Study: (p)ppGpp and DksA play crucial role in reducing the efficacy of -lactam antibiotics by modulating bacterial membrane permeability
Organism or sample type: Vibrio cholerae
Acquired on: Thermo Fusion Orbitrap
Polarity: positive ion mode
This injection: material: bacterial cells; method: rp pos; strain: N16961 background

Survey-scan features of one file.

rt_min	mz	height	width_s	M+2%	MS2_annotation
11.07	704.523	1.6e5	46	-	PE 33:1, C38H74NO8P [M+H]+
11.07	557.444	1.1e5	7	-
11.07	404.374	6.9e4	7	-
11.07	313.274	6.9e4	9	-
11.07	219.174	4.7e4	9	-
11.10	381.298	1.5e7	9	2
11.10	359.316	4.1e6	9	2	MG 18:0, C21H42O4 [M+H]+
11.10	376.342	3.5e6	9	3	MG 18:0, C21H42O4 [M+NH4]+
11.10	739.606	2.4e6	7	12
11.10	341.305	1.3e6	9	3	C21H41O3+
11.10	443.268	3.8e5	9	-
11.10	427.291	1.8e5	9	16
11.10	543.885	1.5e5	11	-
11.10	718.632	1.4e5	7	-
11.10	723.039	9.0e4	7	-
11.10	685.711	5.3e4	14	-
11.10	695.354	5.3e4	14	-
11.10	535.896	5.1e4	11	-
11.10	267.268	5.0e4	9	-
11.10	435.306	4.6e4	7	-
11.12	338.342	4.0e6	7	3
11.12	551.871	5.7e4	7	-
11.12	361.327	5.6e4	5	-
11.15	284.295	1.7e5	20	-	C18H38NO+
11.15	341.266	4.1e4	11	-
11.18	636.460	2.1e5	18	9	PE 28:0, C33H66NO8P [M+H]+
11.18	660.460	1.6e5	12	10	PE 30:2, C35H66NO8P [M+H]+
11.18	494.566	1.5e5	20	6
11.22	480.309	4.3e6	7	4	LPE 18:1, C23H46NO7P [M+H]+
11.22	712.489	6.7e5	30	10
11.22	502.291	1.3e5	7	-	LPE 18:1, C23H46NO7P [M+Na]+
11.22	372.717	1.0e5	21	-
11.22	357.243	9.6e4	23	-
11.22	701.993	5.0e4	18	-
11.25	365.232	2.3e5	25	-
11.25	709.480	1.6e5	20	-
11.25	485.287	1.2e5	9	-	C22H46O9P+
11.25	467.277	1.1e5	9	-
11.30	690.507	3.1e7	23	10
11.30	717.468	6.2e4	14	-
11.30	701.493	5.3e4	18	-
11.33	364.731	5.5e5	25	3
11.33	356.742	1.8e5	23	-
11.33	526.432	1.6e5	11	-	C27H60NO8+
11.33	443.334	1.6e5	11	-
11.33	570.458	1.4e5	11	-	C29H64NO9+
11.33	531.387	1.2e5	11	-
11.33	575.413	9.0e4	11	-
11.33	614.484	9.0e4	11	-
11.33	465.379	7.7e4	11	-
11.33	399.308	7.0e4	9	-
11.33	409.329	6.8e4	9	-
11.33	619.439	6.6e4	11	-
11.33	421.353	5.9e4	9	-
11.33	553.431	5.1e4	11	-
11.33	658.511	5.0e4	11	-
11.33	394.353	4.7e4	9	-
11.36	482.405	1.5e5	11	-	C25H56NO7+
11.36	487.361	1.2e5	11	-
11.36	584.561	1.2e5	12	8	C36H74NO4+
11.36	438.379	1.1e5	11	-
11.36	427.390	7.8e4	7	-
11.36	509.405	5.9e4	11	-
11.36	582.582	5.2e4	18	11
11.39	624.629	3.7e5	25	10	C40H82NO3+
11.39	356.352	1.0e5	9	-
11.39	336.312	7.7e4	7	-
11.42	256.264	2.5e5	7	-
11.42	612.593	1.3e5	14	9	C38H78NO4+
11.42	410.472	4.5e4	9	-
11.45	540.535	6.5e6	14	7	C34H70NO3+
11.45	493.293	8.1e4	9	-
11.45	533.285	4.5e4	9	-
11.48	494.324	1.8e5	7	-
11.48	511.303	1.0e5	9	-
11.48	722.488	5.6e4	34	-
11.51	427.252	4.1e4	9	-
11.54	568.567	5.5e6	16	8	C36H74NO3+
11.54	522.597	2.8e5	23	9
11.54	101.096	1.6e5	82	-	C6H13O+
11.54	259.206	1.6e5	14	-	C18H27O+
11.54	87.081	1.1e5	105	-	C5H11O+
11.54	336.326	6.1e4	9	-
11.54	385.725	5.6e4	28	-
11.57	716.523	1.3e7	23	24	PE 34:2, C39H74NO8P [M+H]+
11.57	369.750	1.4e5	28	-
11.63	738.504	6.5e5	25	-	C39H74NO8P [M+Na]+
11.63	339.184	2.8e5	9	-
11.63	228.232	2.4e5	7	-	C14H30NO+
11.63	504.851	1.8e5	9	-
11.63	678.507	8.7e4	25	10
11.63	309.151	6.1e4	7	-
11.63	293.179	5.9e4	7	-
11.66	547.458	4.7e4	9	-
11.66	552.414	4.5e4	7	-
11.69	353.266	3.1e5	7	-
11.69	282.279	1.5e5	9	-
11.69	634.444	1.5e5	14	-	PE 28:1, C33H64NO8P [M+H]+
11.69	735.496	1.3e5	23	-
11.69	331.284	8.0e4	9	-
11.69	348.311	5.8e4	7	-
11.69	721.548	5.0e4	39	-
11.72	391.284	5.8e5	9	3
11.72	413.266	3.3e5	11	-
11.75	743.483	3.3e5	28	10	C38H73O10P [M+Na]+
11.75	738.527	2.2e5	25	60	C38H73O10P [M+NH4]+
11.75	736.502	1.1e5	25	-
11.75	737.985	4.4e4	21	-
11.75	730.538	4.2e4	30	-
11.78	549.488	6.9e5	32	7	C35H66O5 [M+H-H2O]+
11.78	744.553	3.1e5	23	12
11.78	721.501	2.8e5	30	8	C38H73O10P [M+H]+
11.78	575.503	1.7e5	30	-
11.78	764.543	6.7e4	23	-
11.78	771.516	5.0e4	27	-
11.81	377.738	7.9e5	28	-
11.81	270.279	1.4e5	12	-	C17H36NO+
11.81	577.519	9.7e4	30	-
11.81	769.499	8.0e4	25	-
11.81	457.350	5.1e4	12	-
11.81	496.421	4.4e4	12	-
11.84	378.747	2.5e5	21	-
11.84	747.517	8.9e4	21	-
11.84	370.758	4.1e4	21	-
11.90	759.447	1.0e5	20	-
11.93	166.985	5.2e4	172	-
11.96	149.012	5.6e5	41	-
11.96	162.991	1.1e5	20	-
11.96	162.974	4.2e4	28	-
11.99	116.986	1.3e6	41	-
11.99	134.997	5.3e5	44	-
11.99	84.960	4.9e5	46	-
11.99	133.035	2.7e5	71	15
11.99	102.970	1.3e5	44	-
11.99	101.003	8.1e4	46	-
11.99	140.953	7.0e4	36	-
11.99	101.008	6.0e4	62	-
11.99	120.981	4.8e4	43	-
11.99	301.141	4.6e4	89	-
11.99	125.986	4.1e4	39	-
12.02	148.976	4.5e4	27	-
12.04	301.169	1.6e5	41	-
12.04	185.115	4.9e4	73	-
12.07	297.240	3.7e5	73	-
12.07	155.030	1.2e5	39	-
12.07	309.204	1.0e5	82	-
12.10	283.224	1.9e5	69	-	C15H32NaO3+
12.10	127.035	1.3e5	41	-
12.13	141.014	5.4e4	43	-
12.16	298.243	6.4e4	64	-
12.16	184.058	4.3e4	39	-
12.34	221.154	5.0e4	9	-
12.37	125.039	1.7e5	67	-
12.49	198.985	5.9e4	25	-
12.52	153.034	7.8e4	59	-
12.52	181.029	7.0e4	53	-
12.52	118.979	6.9e4	89	-
12.84	162.991	5.0e4	30	-
13.64	148.976	4.6e4	45	-
